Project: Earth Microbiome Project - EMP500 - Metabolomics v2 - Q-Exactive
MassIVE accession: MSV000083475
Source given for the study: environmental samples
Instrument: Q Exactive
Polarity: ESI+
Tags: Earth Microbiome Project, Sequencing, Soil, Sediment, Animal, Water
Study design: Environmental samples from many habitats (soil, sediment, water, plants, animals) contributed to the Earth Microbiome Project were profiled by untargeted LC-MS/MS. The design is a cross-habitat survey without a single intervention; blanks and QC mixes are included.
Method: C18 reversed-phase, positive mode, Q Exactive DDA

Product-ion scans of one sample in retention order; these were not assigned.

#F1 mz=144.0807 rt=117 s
84.960 ... 100%;
122.019 ... 62%;
144.081 ... 32%;
102.970 ... 22%;
120.980 ... 10%;
121.966 ... 7%;
97.008 ... 5%;
56.965 ... 4%;
120.023 ... 4%;
106.872 ... 2%

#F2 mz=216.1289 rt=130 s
216.129 ... 100%;
157.026 ... 92%;
170.078 ... 8%;
171.933 ... 6%;
64.997 ... 6%;
86.118 ... 5%

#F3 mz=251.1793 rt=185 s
251.179 ... 100%;
171.117 ... 17%;
195.116 ... 16%;
108.132 ... 8%;
209.133 ... 8%;
89.041 ... 7%;
50.986 ... 7%;
95.091 ... 6%;
113.904 ... 6%;
117.118 ... 6%

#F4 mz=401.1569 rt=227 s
401.156 ... 100%;
383.146 ... 8%;
84.081 ... 8%;
355.153 ... 7%;
324.138 ... 6%;
274.121 ... 5%;
380.706 ... 5%;
62.075 ... 4%

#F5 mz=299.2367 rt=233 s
299.235 ... 100%;
281.226 ... 64%;
253.194 ... 26%;
145.101 ... 22%;
171.117 ... 18%;
95.086 ... 18%;
187.148 ... 17%;
159.117 ... 17%;
255.212 ... 16%;
173.133 ... 15%

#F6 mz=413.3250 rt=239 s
413.324 ... 100%;
98.096 ... 2%;
395.294 ... 2%;
95.086 ... 2%;
349.014 ... 2%;
255.211 ... 1%;
374.658 ... 1%;
143.100 ... 1%

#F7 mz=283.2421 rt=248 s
283.242 ... 100%;
95.086 ... 13%;
81.070 ... 10%;
187.149 ... 9%;
135.117 ... 9%;
159.116 ... 9%;
161.133 ... 9%;
133.101 ... 8%;
201.164 ... 7%;
121.101 ... 7%

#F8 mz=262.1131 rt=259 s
262.113 ... 100%;
231.184 ... 11%;
84.081 ... 10%

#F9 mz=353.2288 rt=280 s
353.226 ... 100%;
157.101 ... 14%;
335.237 ... 12%;
268.169 ... 9%;
183.117 ... 9%;
171.116 ... 8%;
159.117 ... 8%;
211.148 ... 7%;
235.148 ... 7%;
307.243 ... 7%

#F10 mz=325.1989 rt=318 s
325.198 ... 100%;
81.070 ... 17%;
95.085 ... 11%;
121.100 ... 9%;
109.101 ... 8%;
123.117 ... 8%;
279.231 ... 7%;
85.013 ... 6%

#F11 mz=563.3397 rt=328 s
563.340 ... 100%;
277.089 ... 58%;
471.292 ... 29%;
115.036 ... 3%;
185.041 ... 2%;
124.081 ... 2%;
258.912 ... 2%;
377.155 ... 2%;
100.996 ... 1%;
213.904 ... 1%

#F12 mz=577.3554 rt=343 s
577.356 ... 100%;
277.089 ... 72%;
485.308 ... 30%;
277.120 ... 3%;
115.037 ... 3%;
324.671 ... 2%;
86.036 ... 2%;
76.108 ... 2%

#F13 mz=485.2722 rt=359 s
485.273 ... 100%;
198.975 ... 40%;
393.178 ... 20%;
300.261 ... 12%;
155.010 ... 10%;
243.084 ... 9%;
88.039 ... 7%;
248.906 ... 6%;
468.402 ... 6%;
336.738 ... 6%

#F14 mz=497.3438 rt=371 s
497.346 ... 100%;
259.114 ... 25%;
155.011 ... 11%;
313.273 ... 11%;
184.073 ... 9%;
88.039 ... 7%;
171.063 ... 7%;
173.078 ... 6%;
280.767 ... 5%;
60.092 ... 4%

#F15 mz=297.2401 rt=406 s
297.240 ... 100%;
71.086 ... 17%;
67.054 ... 11%;
99.080 ... 10%;
95.085 ... 9%;
147.117 ... 9%;
279.228 ... 9%;
279.255 ... 8%;
81.070 ... 6%;
141.118 ... 5%

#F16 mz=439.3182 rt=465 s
439.315 ... 100%;
203.179 ... 20%;
191.179 ... 13%;
144.090 ... 7%;
189.165 ... 7%;
101.850 ... 6%;
93.070 ... 5%

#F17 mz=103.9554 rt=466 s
62.929 ... 100%;
58.065 ... 10%;
60.081 ... 4%;
97.008 ... 3%;
61.040 ... 2%

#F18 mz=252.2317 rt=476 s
252.232 ... 100%;
229.123 ... 15%;
222.115 ... 11%;
169.056 ... 7%;
60.008 ... 5%;
53.913 ... 4%

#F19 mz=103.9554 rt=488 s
62.929 ... 100%;
58.066 ... 9%;
60.081 ... 3%;
61.040 ... 2%;
98.027 ... 2%

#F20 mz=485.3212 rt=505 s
62.982 ... 100%;
453.293 ... 30%;
402.341 ... 5%;
154.960 ... 5%;
274.204 ... 5%;
96.059 ... 4%

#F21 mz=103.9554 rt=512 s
62.929 ... 100%;
58.066 ... 6%;
61.040 ... 3%

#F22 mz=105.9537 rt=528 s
64.928 ... 100%;
65.026 ... 15%;
66.034 ... 6%

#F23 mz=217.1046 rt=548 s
80.948 ... 100%;
217.105 ... 83%;
90.976 ... 37%;
107.055 ... 6%;
167.942 ... 6%;
72.916 ... 5%;
70.958 ... 5%;
63.979 ... 5%;
50.987 ... 5%

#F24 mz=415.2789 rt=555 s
119.085 ... 100%;
104.992 ... 20%;
415.278 ... 16%;
144.915 ... 4%;
100.937 ... 4%

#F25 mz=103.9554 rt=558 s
62.929 ... 100%;
65.765 ... 5%;
58.066 ... 5%;
100.734 ... 5%;
71.364 ... 4%;
58.109 ... 4%;
69.572 ... 3%

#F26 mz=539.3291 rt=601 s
104.992 ... 100%;
471.341 ... 83%;
411.320 ... 11%;
263.006 ... 7%;
233.771 ... 6%;
406.051 ... 6%;
218.157 ... 6%;
386.735 ... 6%;
525.040 ... 6%;
203.904 ... 6%

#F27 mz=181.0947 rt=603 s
116.972 ... 100%;
139.988 ... 32%;
181.094 ... 15%;
98.961 ... 8%;
149.847 ... 6%;
149.822 ... 6%

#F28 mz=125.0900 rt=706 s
125.090 ... 100%;
84.044 ... 48%;
83.060 ... 4%;
69.045 ... 2%;
88.884 ... 2%

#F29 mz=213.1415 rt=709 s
213.142 ... 100%;
145.043 ... 34%;
195.131 ... 22%;
129.048 ... 21%;
197.110 ... 10%;
131.027 ... 6%;
179.099 ... 6%;
162.993 ... 5%;
147.022 ... 2%;
113.016 ... 1%

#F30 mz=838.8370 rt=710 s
226.951 ... 100%;
158.964 ... 56%;
90.977 ... 46%;
362.926 ... 17%;
430.913 ... 12%;
226.972 ... 8%;
554.600 ... 5%;
477.104 ... 5%;
211.892 ... 5%;
298.906 ... 5%
